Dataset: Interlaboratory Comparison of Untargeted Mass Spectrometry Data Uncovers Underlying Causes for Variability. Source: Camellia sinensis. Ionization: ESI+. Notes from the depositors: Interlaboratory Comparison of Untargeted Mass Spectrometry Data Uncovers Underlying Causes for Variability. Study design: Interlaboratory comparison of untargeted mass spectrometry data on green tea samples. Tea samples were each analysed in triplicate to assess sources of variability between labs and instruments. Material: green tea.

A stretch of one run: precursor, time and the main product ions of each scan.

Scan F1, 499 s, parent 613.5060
strong (>30%): 261.221 333.243 335.259 337.274 521.438 595.474 596.471
medium (5-30%): 95.087 109.102 121.101 123.117 147.118 149.132 159.117 175.152 241.197 259.207 260.211 317.252 334.246 336.263 338.272 489.353 503.375 503.431 522.436 539.443 543.399

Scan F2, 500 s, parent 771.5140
strong (>30%): 184.074
medium (5-30%): 195.001 335.261 575.517 598.486 599.495 754.544 756.556 757.531

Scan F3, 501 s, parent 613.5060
strong (>30%): 259.204 261.220 335.259 337.272 595.475 596.473
medium (5-30%): 109.102 121.103 123.117 135.115 145.102 147.118 161.134 173.132 241.182 241.198 262.226 297.239 333.236 333.253 336.260 338.277 463.346 489.356 503.388 521.435 539.444 543.407

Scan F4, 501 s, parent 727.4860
strong (>30%): 133.085 588.473 711.561

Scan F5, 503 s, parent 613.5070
strong (>30%): 261.221 333.242 335.257 337.273 595.473 596.474
medium (5-30%): 89.059 95.088 121.102 133.084 133.100 135.116 147.118 159.114 161.133 173.132 177.112 241.197 259.203 283.227 317.251 336.260 338.276 361.278 489.360 521.432 522.447 539.446

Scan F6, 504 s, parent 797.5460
strong (>30%): 184.073 780.550 781.550
medium (5-30%): 519.291 778.536 782.570
weak (<5%): 185.079

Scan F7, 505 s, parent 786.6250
strong (>30%): 184.073
weak (<5%): 185.078

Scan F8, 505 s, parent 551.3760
strong (>30%): 313.181 371.164 509.323 510.328 535.454

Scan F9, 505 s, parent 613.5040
strong (>30%): 259.207 261.219 335.255 337.271 521.434 595.471 596.476
medium (5-30%): 81.069 89.061 95.085 123.115 133.086 147.117 173.134 175.151 213.153 231.208 255.200 285.222 291.230 333.242 336.260 503.369 531.406 540.452 543.406 559.460 568.306

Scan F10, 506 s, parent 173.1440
strong (>30%): 131.086
medium (5-30%): 132.089

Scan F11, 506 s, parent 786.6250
strong (>30%): 184.074
medium (5-30%): 185.076

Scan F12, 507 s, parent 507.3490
strong (>30%): 371.164 424.146 425.147 426.145
medium (5-30%): 195.005 313.265 372.168 383.118 384.127 385.115 387.122 427.150 428.137 444.162 467.306 469.324

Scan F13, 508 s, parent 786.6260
strong (>30%): 184.074
medium (5-30%): 185.077

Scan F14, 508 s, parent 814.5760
strong (>30%): 184.074
medium (5-30%): 185.077 780.551 781.548 796.548 797.551
weak (<5%): 798.555

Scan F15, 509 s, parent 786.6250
strong (>30%): 184.074
medium (5-30%): 185.077

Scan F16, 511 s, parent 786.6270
strong (>30%): 184.074
medium (5-30%): 185.077

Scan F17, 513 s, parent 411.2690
strong (>30%): 371.163
medium (5-30%): 372.166 373.163

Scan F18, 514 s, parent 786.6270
strong (>30%): 184.074
weak (<5%): 185.078

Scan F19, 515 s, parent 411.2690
strong (>30%): 371.163
medium (5-30%): 372.166 373.164

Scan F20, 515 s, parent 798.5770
strong (>30%): 184.074 411.250 780.553 781.556
medium (5-30%): 412.253 782.557 783.564 798.568
weak (<5%): 185.077

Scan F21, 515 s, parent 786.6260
strong (>30%): 184.074
medium (5-30%): 185.077

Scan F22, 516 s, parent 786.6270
strong (>30%): 184.074
medium (5-30%): 185.079

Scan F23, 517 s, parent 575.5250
strong (>30%): 69.069 71.086 83.087 95.085 97.103 111.116 135.115 265.252
medium (5-30%): 81.072 85.066 85.101 109.102 121.102 123.114 125.134 133.087 149.134 164.930 247.243 266.255 390.094 403.226 533.456

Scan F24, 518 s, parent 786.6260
strong (>30%): 184.074
medium (5-30%): 185.077

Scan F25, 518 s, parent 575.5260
strong (>30%): 83.086 95.086 97.101 265.254
medium (5-30%): 69.047 69.070 81.070 98.106 109.106 111.118 121.100 123.117 125.129 135.124 137.135 149.134 163.150 177.167 239.239 247.241 249.067 266.262 537.346

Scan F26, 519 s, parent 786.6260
strong (>30%): 184.074
weak (<5%): 185.077

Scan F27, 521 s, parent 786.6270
strong (>30%): 184.074
medium (5-30%): 185.077

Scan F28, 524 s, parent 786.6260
strong (>30%): 184.074
weak (<5%): 185.077

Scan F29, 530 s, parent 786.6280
strong (>30%): 184.074
medium (5-30%): 185.077
weak (<5%): 754.538

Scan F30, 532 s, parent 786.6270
strong (>30%): 184.074
medium (5-30%): 185.076
weak (<5%): 770.532
